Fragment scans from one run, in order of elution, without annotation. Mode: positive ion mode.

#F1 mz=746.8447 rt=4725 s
mz | height %
----- | -----
746.4976 | 1
746.5597 | 1
746.6115 | 1
746.8457 | 100
747.1127 | 1
747.2361 | 1

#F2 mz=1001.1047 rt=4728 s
mz | height %
----- | -----
703.8734 | 5
726.8806 | 6
745.7551 | 5
827.8027 | 4
888.8588 | 4
966.3043 | 7
967.0807 | 4
983.3349 | 63
984.2267 | 100
984.8286 | 8

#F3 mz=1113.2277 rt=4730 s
mz | height %
----- | -----
351.3931 | 4
575.4216 | 5
605.6409 | 6
860.6650 | 9
1042.7358 | 4
1067.1703 | 8
1077.2211 | 4
1078.1903 | 8
1095.0913 | 42
1096.3119 | 100

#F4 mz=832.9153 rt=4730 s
mz | height %
----- | -----
124.9993 | 4
184.0729 | 100
185.0771 | 2
282.3134 | 3
300.3252 | 53
324.3609 | 2
328.3557 | 4
338.3770 | 27
832.9201 | 8

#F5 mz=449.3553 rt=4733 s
mz | height %
----- | -----
85.0739 | 38
141.1143 | 91
142.1838 | 70
143.1754 | 20
289.1620 | 41
290.1241 | 93
291.1668 | 100
308.2871 | 23
309.2299 | 43
431.3842 | 17

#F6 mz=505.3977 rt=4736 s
mz | height %
----- | -----
321.3294 | 29
340.0091 | 22
443.9807 | 30
447.3152 | 45
448.2354 | 20
471.1266 | 20
476.7241 | 21
487.5171 | 100
488.3404 | 28
496.9751 | 25

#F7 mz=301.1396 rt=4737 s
mz | height %
----- | -----
224.9636 | 6
240.2963 | 100
241.1830 | 20
242.1082 | 10
245.1489 | 5
255.2078 | 5
259.2226 | 11
265.2395 | 13
273.2638 | 14
284.2094 | 38

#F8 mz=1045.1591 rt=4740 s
mz | height %
----- | -----
325.1178 | 18
689.7340 | 11
733.0454 | 9
853.9902 | 11
897.0543 | 12
960.0482 | 9
1001.5498 | 14
1010.0934 | 11
1027.4175 | 24
1028.2159 | 100

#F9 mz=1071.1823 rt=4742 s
mz | height %
----- | -----
225.2705 | 2
239.1956 | 3
253.1870 | 3
281.2289 | 4
295.2293 | 3
964.2745 | 3
1052.3151 | 8
1054.0104 | 100
1054.9495 | 2

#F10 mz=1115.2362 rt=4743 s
mz | height %
----- | -----
794.8306 | 10
838.7023 | 7
863.7081 | 18
886.1342 | 8
993.9980 | 7
1022.0076 | 9
1055.3923 | 7
1096.4458 | 12
1097.5962 | 58
1098.4430 | 100

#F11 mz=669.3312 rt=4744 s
mz | height %
----- | -----
181.1578 | 3
277.2527 | 7
283.2802 | 5
295.3073 | 84
340.1322 | 15
552.6556 | 28
553.7341 | 3
649.7411 | 3
650.8353 | 8
652.2593 | 100

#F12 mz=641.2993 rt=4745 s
mz | height %
----- | -----
265.1922 | 3
267.3126 | 40
285.1667 | 3
340.0992 | 22
524.7173 | 8
583.5496 | 7
622.9253 | 9
623.6772 | 30
624.3198 | 100
633.1355 | 4

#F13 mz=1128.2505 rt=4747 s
mz | height %
----- | -----
577.2343 | 19
877.1793 | 10
963.1532 | 10
1000.5382 | 10
1066.4071 | 14
1092.3279 | 13
1094.3899 | 28
1110.6312 | 24
1111.3682 | 79
1112.2734 | 100

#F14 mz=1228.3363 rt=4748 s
mz | height %
----- | -----
356.2981 | 6
794.5135 | 5
929.9470 | 6
1174.1401 | 10
1175.0027 | 5
1193.3663 | 8
1194.4049 | 6
1211.3016 | 100
1212.3291 | 11
1228.3394 | 12

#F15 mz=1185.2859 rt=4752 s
mz | height %
----- | -----
1150.3746 | 3
1167.7719 | 14
1168.4022 | 100

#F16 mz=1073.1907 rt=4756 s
mz | height %
----- | -----
656.6609 | 6
817.7714 | 8
981.9711 | 7
983.0787 | 8
1000.1451 | 10
1032.3269 | 9
1033.1813 | 6
1034.5377 | 5
1055.0886 | 33
1056.1732 | 100

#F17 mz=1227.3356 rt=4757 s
mz | height %
----- | -----
677.9673 | 5
1060.2803 | 5
1063.3176 | 6
1116.3914 | 6
1174.4583 | 9
1192.3987 | 18
1198.5199 | 6
1209.3710 | 34
1210.2771 | 100
1227.3195 | 73

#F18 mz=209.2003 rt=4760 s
mz | height %
----- | -----
139.1528 | 8
149.0206 | 100
167.0010 | 53
167.9351 | 2
182.1713 | 8
190.9964 | 85

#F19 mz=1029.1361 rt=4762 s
mz | height %
----- | -----
969.0957 | 2
999.0415 | 5
1010.7672 | 10
1012.0530 | 100

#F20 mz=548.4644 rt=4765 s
mz | height %
----- | -----
116.9082 | 17
201.1797 | 16
264.2684 | 49
268.3196 | 16
399.8846 | 15
471.3829 | 18
490.3345 | 100
519.5158 | 17
530.5242 | 31
534.4330 | 20

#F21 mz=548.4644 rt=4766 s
mz | height %
----- | -----
413.2058 | 10
475.3817 | 11
490.4423 | 73
491.4020 | 8
513.4497 | 10
520.3950 | 9
530.5163 | 100
531.4449 | 75
532.4082 | 19
540.1931 | 8

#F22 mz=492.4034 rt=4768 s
mz | height %
----- | -----
175.1330 | 18
227.0803 | 12
302.9482 | 10
360.3633 | 10
434.3527 | 25
435.2132 | 9
447.4382 | 35
457.5373 | 9
474.4489 | 100
475.6671 | 38

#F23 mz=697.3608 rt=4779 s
mz | height %
----- | -----
305.3603 | 14
311.2535 | 8
323.2904 | 65
340.0528 | 29
566.8470 | 4
580.7633 | 17
599.5903 | 13
678.5314 | 8
680.1866 | 100
688.5590 | 4

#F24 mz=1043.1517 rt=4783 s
mz | height %
----- | -----
617.4853 | 5
619.8410 | 6
865.2495 | 5
870.9606 | 6
909.0904 | 5
987.3440 | 6
1007.4414 | 8
1025.1790 | 78
1026.2620 | 100
1034.4459 | 17

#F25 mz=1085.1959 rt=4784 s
mz | height %
----- | -----
502.1833 | 9
622.7382 | 9
832.6342 | 20
1039.5868 | 11
1049.4379 | 11
1050.3729 | 13
1066.5990 | 30
1067.3966 | 19
1068.3364 | 100
1073.5420 | 10

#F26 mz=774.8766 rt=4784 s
mz | height %
----- | -----
774.4444 | 1
774.5118 | 1
774.5739 | 1
774.6379 | 1
774.8761 | 100
775.0956 | 1
775.1625 | 1
775.2266 | 1
775.2935 | 1
775.3585 | 1

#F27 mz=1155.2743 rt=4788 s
mz | height %
----- | -----
290.1181 | 15
501.6923 | 16
772.2581 | 18
926.1705 | 15
970.3405 | 14
1042.4451 | 25
1095.2877 | 19
1099.5092 | 15
1137.3358 | 100
1138.3885 | 17

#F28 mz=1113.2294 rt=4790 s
mz | height %
----- | -----
239.2029 | 5
265.2880 | 4
266.7796 | 2
605.5447 | 2
772.7629 | 3
880.1783 | 2
950.2497 | 3
1094.8507 | 23
1096.1797 | 100

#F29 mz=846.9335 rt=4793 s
mz | height %
----- | -----
184.0729 | 10
338.3770 | 6
356.3876 | 100
846.9328 | 37

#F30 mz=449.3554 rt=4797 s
mz | height %
----- | -----
85.0622 | 34
100.0635 | 14
141.1431 | 91
289.1750 | 34
290.1549 | 92
291.2194 | 100
307.3106 | 10
308.1633 | 32
309.2589 | 48
431.4163 | 14

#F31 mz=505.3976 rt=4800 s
mz | height %
----- | -----
151.1451 | 24
193.1355 | 36
227.2854 | 31
448.4549 | 26
469.5160 | 29
478.5734 | 30
487.4770 | 100
488.3498 | 76
489.1417 | 47
497.0556 | 32

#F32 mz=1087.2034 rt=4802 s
mz | height %
----- | -----
707.6569 | 6
877.1844 | 5
977.0219 | 7
1000.8500 | 7
1029.2726 | 5
1048.2703 | 8
1068.8499 | 12
1069.5597 | 24
1070.3810 | 46
1087.1940 | 100

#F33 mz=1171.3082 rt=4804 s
mz | height %
----- | -----
929.6787 | 32
936.8688 | 23
938.2086 | 36
995.3889 | 34
1008.5181 | 24
1112.1115 | 42
1112.9138 | 25
1136.4958 | 29
1153.3711 | 100
1154.1785 | 56

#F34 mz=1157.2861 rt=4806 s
mz | height %
----- | -----
328.3440 | 20
371.1786 | 22
757.3857 | 17
994.7752 | 19
1114.1359 | 14
1125.9324 | 13
1138.0060 | 16
1139.5725 | 100
1140.3533 | 45
1155.3046 | 26

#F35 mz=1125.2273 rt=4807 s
mz | height %
----- | -----
522.6967 | 6
703.0035 | 7
832.0547 | 6
942.9500 | 9
1083.0593 | 6
1089.9540 | 12
1091.3419 | 26
1103.4958 | 7
1108.5768 | 51
1109.3627 | 100

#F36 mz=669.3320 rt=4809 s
mz | height %
----- | -----
295.3011 | 81
340.0603 | 23
436.4016 | 5
536.0660 | 5
538.7103 | 5
552.2102 | 11
552.8752 | 32
610.1175 | 5
650.7892 | 14
652.2692 | 100

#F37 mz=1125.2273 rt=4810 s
mz | height %
----- | -----
756.0060 | 10
884.0161 | 10
966.1037 | 7
1027.2207 | 7
1049.3507 | 15
1065.2856 | 10
1066.2878 | 11
1090.2987 | 23
1107.3248 | 75
1108.2891 | 100

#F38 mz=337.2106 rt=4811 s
mz | height %
----- | -----
197.2417 | 9
223.2405 | 14
238.2697 | 12
249.2567 | 6
266.2950 | 5
277.1609 | 10
279.3417 | 8
289.2378 | 6
319.2235 | 100
320.0373 | 12

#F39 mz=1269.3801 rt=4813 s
mz | height %
----- | -----
708.7889 | 5
763.7686 | 6
1056.7203 | 4
1144.5555 | 4
1216.6248 | 4
1234.6401 | 18
1241.7435 | 6
1251.5728 | 14
1252.5638 | 100
1266.4138 | 7

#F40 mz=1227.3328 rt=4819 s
mz | height %
----- | -----
1174.4265 | 3
1210.3092 | 100
1211.1317 | 2

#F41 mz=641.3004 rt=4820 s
mz | height %
----- | -----
267.1450 | 34
284.1812 | 3
340.0551 | 22
358.1583 | 3
524.6666 | 9
583.5209 | 8
613.0845 | 4
622.9446 | 12
624.1879 | 100
625.6719 | 3

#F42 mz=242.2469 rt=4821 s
mz | height %
----- | -----
143.1294 | 21
169.2065 | 5
182.0364 | 100
183.0797 | 17
184.1541 | 79
196.2206 | 24
200.0559 | 6
214.1127 | 6
224.1524 | 14
225.1854 | 14

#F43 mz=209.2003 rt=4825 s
mz | height %
----- | -----
149.0786 | 100
167.0457 | 46
190.9969 | 83

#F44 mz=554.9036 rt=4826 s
mz | height %
----- | -----
296.2788 | 4
297.2955 | 6
298.3237 | 3
301.8194 | 3
396.2168 | 3
470.3918 | 3
497.4188 | 7
536.7128 | 26
537.9045 | 100
538.7187 | 3

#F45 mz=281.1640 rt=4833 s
mz | height %
----- | -----
103.0558 | 11
149.0231 | 39
150.0266 | 100
151.0277 | 69
188.0373 | 9
251.9812 | 12
281.1613 | 14

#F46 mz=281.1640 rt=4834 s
mz | height %
----- | -----
149.1647 | 7
150.0919 | 10
151.0886 | 9
168.1436 | 3
181.1402 | 3
205.0740 | 25
206.1496 | 45
207.0841 | 100
235.2968 | 3
263.2394 | 16

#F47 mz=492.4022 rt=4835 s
mz | height %
----- | -----
175.1841 | 18
296.1371 | 9
380.3396 | 14
391.9274 | 10
404.1733 | 9
432.1704 | 12
434.4946 | 70
447.4977 | 100
475.3264 | 43
483.8860 | 12

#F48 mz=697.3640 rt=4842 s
mz | height %
----- | -----
305.2890 | 24
319.2928 | 6
323.3471 | 100
340.0491 | 29
580.7739 | 33
599.5629 | 15
639.7227 | 5
661.6102 | 11
679.8581 | 47
680.5217 | 91

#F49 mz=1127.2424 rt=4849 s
mz | height %
----- | -----
437.4200 | 15
503.1691 | 19
667.6870 | 14
700.5875 | 13
1082.2979 | 29
1093.2050 | 39
1093.9629 | 14
1102.5404 | 13
1110.4478 | 83
1111.4139 | 100

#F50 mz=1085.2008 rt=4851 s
mz | height %
----- | -----
688.5609 | 6
833.8763 | 7
847.7677 | 6
926.0246 | 9
971.1821 | 7
1010.8449 | 7
1026.0148 | 8
1060.2588 | 5
1067.4050 | 54
1068.3478 | 100

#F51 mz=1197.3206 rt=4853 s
mz | height %
----- | -----
574.8527 | 6
729.4656 | 5
880.8849 | 7
1137.1310 | 6
1147.5662 | 6
1151.1504 | 7
1161.3696 | 5
1169.6385 | 5
1180.3383 | 37
1197.3275 | 100

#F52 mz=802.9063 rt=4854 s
mz | height %
----- | -----
802.5493 | 1
802.6133 | 1
802.9080 | 100
803.1400 | 1
803.2007 | 1
803.2696 | 1
803.3388 | 1

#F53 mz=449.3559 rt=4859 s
mz | height %
----- | -----
85.0917 | 31
99.0874 | 27
141.1282 | 73
142.1342 | 76
289.1211 | 44
290.2188 | 100
291.2141 | 89
308.2437 | 35
309.2628 | 34
431.4449 | 22

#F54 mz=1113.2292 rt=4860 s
mz | height %
----- | -----
483.2664 | 3
591.7077 | 3
605.7415 | 3
860.0563 | 3
969.8962 | 4
1043.0909 | 4
1067.4368 | 2
1096.3242 | 11
1097.2947 | 100
1113.2130 | 9

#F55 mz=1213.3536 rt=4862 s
mz | height %
----- | -----
516.6772 | 10
666.5532 | 8
815.1121 | 19
933.0280 | 19
1157.3234 | 12
1160.1492 | 8
1161.6113 | 10
1195.5271 | 29
1196.6445 | 19
1213.3593 | 100

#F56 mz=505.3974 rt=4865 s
mz | height %
----- | -----
227.2471 | 15
351.3296 | 16
393.2424 | 16
421.3366 | 15
445.3904 | 50
446.3210 | 23
447.2758 | 29
487.3495 | 100
488.4532 | 27
497.3250 | 67

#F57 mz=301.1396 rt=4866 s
mz | height %
----- | -----
137.0903 | 1
193.0891 | 1
213.2129 | 1
240.2902 | 13
243.1166 | 2
245.1111 | 2
265.1636 | 1
283.2454 | 8
285.2463 | 1
301.1405 | 100

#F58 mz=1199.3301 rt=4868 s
mz | height %
----- | -----
293.1379 | 23
840.9648 | 34
1011.9562 | 33
1043.0945 | 29
1067.3260 | 24
1117.2637 | 57
1169.2847 | 37
1177.8291 | 25
1181.5857 | 100
1182.7361 | 66

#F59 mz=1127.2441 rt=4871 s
mz | height %
----- | -----
830.2549 | 8
871.9661 | 10
881.2565 | 8
1067.5863 | 16
1086.1346 | 13
1091.2626 | 10
1092.3462 | 9
1109.2877 | 40
1110.2876 | 100
1110.9929 | 6

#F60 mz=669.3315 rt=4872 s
mz | height %
----- | -----
295.3090 | 76
311.3209 | 8
340.1106 | 26
524.7452 | 3
538.8269 | 8
552.6772 | 28
609.2690 | 4
649.9705 | 4
650.9712 | 21
652.2346 | 100

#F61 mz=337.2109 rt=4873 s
mz | height %
----- | -----
109.0388 | 9
181.2237 | 9
219.2677 | 24
250.7352 | 18
262.8799 | 9
277.2164 | 7
301.3160 | 19
302.3471 | 33
319.3600 | 100
320.2385 | 28

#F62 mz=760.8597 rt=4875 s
mz | height %
----- | -----
124.9993 | 1
184.0729 | 33
256.2983 | 1
284.3305 | 2
760.8600 | 100

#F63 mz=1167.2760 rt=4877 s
mz | height %
----- | -----
847.7941 | 14
1109.2369 | 11
1117.4091 | 11
1125.3333 | 10
1129.5520 | 17
1131.3909 | 10
1137.3898 | 15
1138.3094 | 14
1149.1813 | 100
1150.2574 | 45

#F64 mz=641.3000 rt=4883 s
mz | height %
----- | -----
339.9855 | 18
342.3846 | 4
524.7208 | 17
583.4695 | 7
586.7479 | 4
599.2101 | 5
609.5016 | 4
622.0027 | 7
623.6274 | 41
624.3308 | 100

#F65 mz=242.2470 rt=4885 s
mz | height %
----- | -----
156.1401 | 8
182.1385 | 79
183.1306 | 21
184.1583 | 100
196.1731 | 41
200.2373 | 22
214.1389 | 6
224.2223 | 17
225.2429 | 9
225.8546 | 6

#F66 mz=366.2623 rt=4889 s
mz | height %
----- | -----
86.0917 | 15
197.1933 | 15
282.3125 | 16
306.2021 | 18
306.9742 | 21
309.1272 | 72
321.2609 | 19
340.1693 | 41
348.3551 | 100
349.4028 | 87

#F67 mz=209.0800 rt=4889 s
mz | height %
----- | -----
139.1649 | 9
149.0085 | 100
167.0209 | 50
182.2193 | 6
191.0384 | 63

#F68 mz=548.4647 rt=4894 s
mz | height %
----- | -----
348.3401 | 15
385.4003 | 14
461.3333 | 17
475.4793 | 19
488.6514 | 14
489.2895 | 12
490.4089 | 51
491.3752 | 14
530.5278 | 100
531.5014 | 66

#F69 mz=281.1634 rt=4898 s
mz | height %
----- | -----
114.0384 | 10
149.0230 | 68
150.0262 | 94
151.0270 | 100
171.0888 | 10
176.9536 | 11
228.1884 | 9
258.2774 | 11

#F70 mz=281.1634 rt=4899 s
mz | height %
----- | -----
149.1328 | 8
150.0219 | 10
151.0712 | 14
205.0996 | 24
206.0752 | 42
207.0738 | 100
239.2132 | 2
253.1954 | 2
263.2365 | 19
264.2987 | 8

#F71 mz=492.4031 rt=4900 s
mz | height %
----- | -----
235.2118 | 15
270.2834 | 27
321.1729 | 22
361.2374 | 20
432.1012 | 18
434.2984 | 33
447.4606 | 100
474.4687 | 35
475.4438 | 59
483.8419 | 14

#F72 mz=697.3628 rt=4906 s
mz | height %
----- | -----
305.3296 | 28
311.3583 | 35
340.1213 | 42
552.6978 | 22
580.8304 | 59
599.6371 | 40
621.7139 | 9
678.9337 | 28
679.8268 | 61
680.4954 | 100

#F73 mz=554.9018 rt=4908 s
mz | height %
----- | -----
297.3674 | 5
325.3927 | 5
354.3008 | 4
467.4507 | 5
470.3679 | 4
497.3809 | 10
518.4050 | 4
536.6650 | 29
537.7030 | 100
538.4528 | 10

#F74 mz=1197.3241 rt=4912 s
mz | height %
----- | -----
393.4510 | 15
645.8530 | 33
857.1376 | 11
924.8051 | 10
1015.9189 | 13
1095.9528 | 23
1113.0605 | 10
1160.7045 | 25
1179.1522 | 65
1180.2850 | 100

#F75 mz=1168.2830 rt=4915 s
mz | height %
----- | -----
705.8497 | 42
782.6699 | 37
969.0123 | 36
1054.2604 | 40
1098.4551 | 36
1106.9132 | 39
1109.0278 | 57
1110.2260 | 46
1151.3317 | 59
1152.2258 | 100

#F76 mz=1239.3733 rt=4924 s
mz | height %
----- | -----
649.7077 | 38
671.8997 | 51
739.7987 | 32
902.0679 | 47
985.6357 | 41
1027.4553 | 32
1143.1342 | 31
1185.1107 | 69
1221.9420 | 100
1223.3193 | 82

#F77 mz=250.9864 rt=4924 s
mz | height %
----- | -----
153.0695 | 2
196.9659 | 3
223.9764 | 27
241.9870 | 100
250.9871 | 30

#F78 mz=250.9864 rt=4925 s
mz | height %
----- | -----
136.0815 | 16
149.0060 | 24
175.1643 | 23
191.1859 | 31
197.2413 | 6
205.2523 | 11
209.1198 | 7
218.0639 | 8
233.2357 | 100
234.2359 | 13

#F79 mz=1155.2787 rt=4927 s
mz | height %
----- | -----
283.2947 | 15
551.8089 | 14
773.4534 | 16
1008.5506 | 26
1048.3009 | 16
1095.0555 | 14
1118.1602 | 26
1119.2310 | 16
1137.3892 | 63
1138.3766 | 100

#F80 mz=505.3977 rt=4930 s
mz | height %
----- | -----
387.3698 | 17
410.0506 | 18
445.7157 | 16
446.4031 | 12
447.4107 | 34
463.5251 | 13
478.3958 | 35
487.4546 | 100
488.4798 | 53
497.4829 | 15

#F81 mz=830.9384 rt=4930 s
mz | height %
----- | -----
184.0733 | 1
830.9403 | 100

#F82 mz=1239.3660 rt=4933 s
mz | height %
----- | -----
377.1846 | 17
637.3366 | 13
673.1341 | 17
745.6155 | 21
957.3306 | 14
1118.3877 | 38
1164.0645 | 16
1204.1503 | 12
1221.5549 | 64
1222.3378 | 100

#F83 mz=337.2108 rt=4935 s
mz | height %
----- | -----
137.1149 | 7
160.1041 | 7
234.9077 | 9
238.9901 | 9
275.1118 | 6
276.2375 | 7
279.2524 | 21
291.2253 | 10
295.2880 | 16
319.3773 | 100

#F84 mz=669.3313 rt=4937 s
mz | height %
----- | -----
179.1419 | 6
295.3293 | 94
311.3022 | 11
340.0481 | 36
436.1371 | 7
534.9573 | 6
552.6935 | 71
609.5010 | 11
651.5959 | 42
652.4229 | 100

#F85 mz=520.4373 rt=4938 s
mz | height %
----- | -----
110.9185 | 16
133.0869 | 16
178.0588 | 15
222.1042 | 16
264.2673 | 100
280.2641 | 23
321.6868 | 19
502.4969 | 88
511.4428 | 13

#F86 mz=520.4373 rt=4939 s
mz | height %
----- | -----
264.2946 | 26
265.3004 | 8
280.2475 | 10
460.3305 | 11
462.3616 | 19
490.5255 | 6
491.3455 | 6
502.5245 | 100
503.4573 | 53
511.8563 | 6

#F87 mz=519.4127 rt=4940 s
mz | height %
----- | -----
211.1757 | 18
237.3001 | 14
262.2001 | 15
311.1653 | 19
422.4557 | 18
461.3814 | 19
487.4464 | 20
492.7077 | 27
501.5211 | 100
502.5522 | 49

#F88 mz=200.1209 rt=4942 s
mz | height %
----- | -----
86.0265 | 13
103.1265 | 30
142.0905 | 19
154.1753 | 100
156.1804 | 18
158.1095 | 14
159.0329 | 52
183.1843 | 85

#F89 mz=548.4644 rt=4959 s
mz | height %
----- | -----
228.9229 | 12
264.2313 | 18
305.1279 | 11
308.1373 | 11
475.1992 | 10
489.1812 | 17
490.4398 | 30
502.4185 | 10
530.3912 | 100
531.4952 | 78

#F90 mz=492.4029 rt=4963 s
mz | height %
----- | -----
307.3347 | 31
379.7187 | 14
432.2949 | 16
433.2127 | 21
434.2498 | 17
447.4014 | 100
474.4742 | 50
475.5020 | 48
483.3864 | 19
484.0510 | 26

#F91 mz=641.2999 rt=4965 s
mz | height %
----- | -----
267.2234 | 53
283.1456 | 8
311.3549 | 4
340.0732 | 21
524.7153 | 10
598.0904 | 5
606.6705 | 5
622.6178 | 10
623.6525 | 30
624.3829 | 100

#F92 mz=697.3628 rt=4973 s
mz | height %
----- | -----
305.2966 | 20
311.3345 | 11
323.3123 | 100
339.9957 | 30
552.7368 | 10
580.6630 | 22
599.3979 | 12
638.4643 | 12
679.6985 | 36
680.4037 | 81

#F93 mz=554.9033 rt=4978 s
mz | height %
----- | -----
295.3363 | 2
354.3999 | 5
415.0463 | 7
456.4243 | 2
495.4116 | 3
496.9226 | 3
510.3044 | 3
536.6540 | 21
537.8703 | 100
538.5901 | 7

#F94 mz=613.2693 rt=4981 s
mz | height %
----- | -----
239.2799 | 58
264.3167 | 21
339.9582 | 32
356.0705 | 22
357.0157 | 16
358.2339 | 14
552.1769 | 11
586.4955 | 13
595.7365 | 58
596.4543 | 100

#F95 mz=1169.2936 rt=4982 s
mz | height %
----- | -----
293.3051 | 18
430.1986 | 21
783.4588 | 30
821.7447 | 30
845.9030 | 25
968.0822 | 20
1056.8988 | 39
1118.5906 | 21
1152.6370 | 100
1153.5432 | 30

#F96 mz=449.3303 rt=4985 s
mz | height %
----- | -----
100.1252 | 11
141.1012 | 100
142.1630 | 78
289.0566 | 37
290.2161 | 83
291.2269 | 88
308.2682 | 19
309.2501 | 39
431.3763 | 10
432.3285 | 10

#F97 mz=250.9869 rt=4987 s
mz | height %
----- | -----
176.0524 | 4
223.9763 | 21
241.9869 | 73
250.9871 | 100

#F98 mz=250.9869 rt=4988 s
mz | height %
----- | -----
123.0662 | 9
151.1258 | 18
176.1636 | 29
180.1894 | 6
181.8770 | 8
191.1177 | 9
205.1136 | 13
209.1585 | 8
221.8767 | 5
233.2130 | 100

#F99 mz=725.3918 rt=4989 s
mz | height %
----- | -----
340.1053 | 41
351.4016 | 62
364.3672 | 34
365.3061 | 26
608.8137 | 100
627.6917 | 74
666.7219 | 43
706.8668 | 27
707.8563 | 43
708.6152 | 47

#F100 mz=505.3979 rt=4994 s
mz | height %
----- | -----
123.0886 | 22
421.1638 | 49
445.1776 | 21
447.3152 | 31
459.4553 | 27
463.5059 | 17
478.6765 | 22
487.4890 | 65
488.5564 | 100
497.3999 | 82

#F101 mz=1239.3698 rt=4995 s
mz | height %
----- | -----
632.8964 | 14
768.1465 | 16
1111.4452 | 13
1180.2106 | 14
1188.0247 | 18
1194.4742 | 19
1196.7795 | 15
1201.3363 | 21
1222.3704 | 100
1223.2191 | 56

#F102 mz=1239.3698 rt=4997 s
mz | height %
----- | -----
300.2770 | 19
391.9089 | 16
515.5788 | 28
678.9962 | 15
913.1624 | 18
1002.7531 | 23
1166.3522 | 32
1216.5204 | 16
1221.3691 | 100
1222.6041 | 50

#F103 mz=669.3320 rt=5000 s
mz | height %
----- | -----
283.2324 | 9
295.3181 | 77
311.3333 | 6
340.1549 | 20
550.8911 | 4
552.8180 | 25
609.4765 | 10
650.8367 | 8
651.6461 | 23
652.3876 | 100

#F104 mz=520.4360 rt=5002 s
mz | height %
----- | -----
379.4341 | 3
413.2649 | 3
421.2610 | 3
422.2269 | 3
461.4784 | 3
462.3650 | 5
490.7097 | 5
502.5853 | 100
503.4982 | 57
504.5343 | 3

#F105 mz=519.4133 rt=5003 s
mz | height %
----- | -----
225.2029 | 16
384.3570 | 18
399.0102 | 14
452.2653 | 18
459.3339 | 14
461.5519 | 38
463.2600 | 14
501.4738 | 99
502.3601 | 100
503.2255 | 22

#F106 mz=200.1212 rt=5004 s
mz | height %
----- | -----
57.0208 | 16
103.1369 | 35
137.1228 | 6
153.1997 | 13
154.1867 | 49
157.0233 | 9
165.1083 | 7
178.0642 | 6
182.1760 | 28
183.0856 | 100

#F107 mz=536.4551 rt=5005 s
mz | height %
----- | -----
149.0449 | 9
281.0507 | 21
299.0613 | 17
302.9084 | 12
320.9195 | 11
415.0353 | 12
417.8560 | 49
433.8496 | 10
476.8689 | 100
477.8707 | 16

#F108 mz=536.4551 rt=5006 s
mz | height %
----- | -----
281.1607 | 19
417.9550 | 4
476.0102 | 14
476.9055 | 14
478.1014 | 8
494.8754 | 5
503.1127 | 30
504.2317 | 16
519.1783 | 100
520.1917 | 30

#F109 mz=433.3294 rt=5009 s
mz | height %
----- | -----
85.1175 | 43
99.1019 | 20
127.0933 | 61
141.0957 | 66
149.0092 | 17
275.2094 | 100
289.0616 | 72
293.2068 | 23
307.2627 | 24
415.3639 | 9

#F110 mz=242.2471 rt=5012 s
mz | height %
----- | -----
101.1357 | 25
169.1873 | 7
181.9874 | 70
183.0992 | 28
184.1794 | 100
196.2156 | 42
197.2518 | 2
200.1275 | 5
224.1914 | 16
225.1001 | 11

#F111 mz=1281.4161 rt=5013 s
mz | height %
----- | -----
938.1447 | 32
968.5408 | 33
1048.0206 | 59
1128.9602 | 30
1175.3174 | 30
1213.3409 | 35
1245.8270 | 44
1255.3837 | 34
1263.9034 | 100
1264.5450 | 69

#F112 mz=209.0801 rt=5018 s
mz | height %
----- | -----
139.1479 | 10
149.0248 | 100
167.0258 | 56
168.0107 | 2
191.0304 | 88

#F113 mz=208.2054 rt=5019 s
mz | height %
----- | -----
100.1119 | 1
208.2055 | 100

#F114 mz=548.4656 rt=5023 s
mz | height %
----- | -----
264.2473 | 23
342.1173 | 9
396.1301 | 11
442.4110 | 8
488.2716 | 9
490.4369 | 22
520.6890 | 8
530.6168 | 100
531.3956 | 76
532.0781 | 11

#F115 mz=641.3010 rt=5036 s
mz | height %
----- | -----
267.2942 | 33
339.8606 | 17
524.6873 | 9
556.1006 | 3
567.5826 | 3
581.5765 | 3
583.3413 | 13
622.8613 | 12
624.0727 | 100
624.6945 | 4

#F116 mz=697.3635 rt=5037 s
mz | height %
----- | -----
311.3421 | 12
323.3671 | 100
340.0647 | 26
580.8431 | 17
599.6963 | 28
637.4864 | 6
639.5574 | 9
678.6934 | 12
679.7731 | 25
680.4612 | 58

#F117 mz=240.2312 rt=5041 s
mz | height %
----- | -----
136.0642 | 15
140.1669 | 13
154.1919 | 17
164.1764 | 16
168.2003 | 26
180.1635 | 95
181.1939 | 96
182.0707 | 100
222.1433 | 54
223.1613 | 51

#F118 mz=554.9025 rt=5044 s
mz | height %
----- | -----
255.2564 | 4
280.9375 | 3
296.3527 | 3
470.4370 | 6
481.2065 | 3
495.2852 | 3
497.2987 | 3
536.6351 | 24
537.8679 | 100
538.6439 | 4

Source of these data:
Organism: Homo sapiens
Acquired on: LTQ Orbitrap Velos
Run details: time: 12 h; material: primary human microvascular endothelial cells; treatment: mock infection; extract: MPLEx chloroform phase (lipids); method: lipidomics, positive mode, HSS T3 column, LTQ Orbitrap Velos
Data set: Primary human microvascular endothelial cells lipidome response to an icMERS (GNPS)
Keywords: omics, lipidomics, MERS-CoV
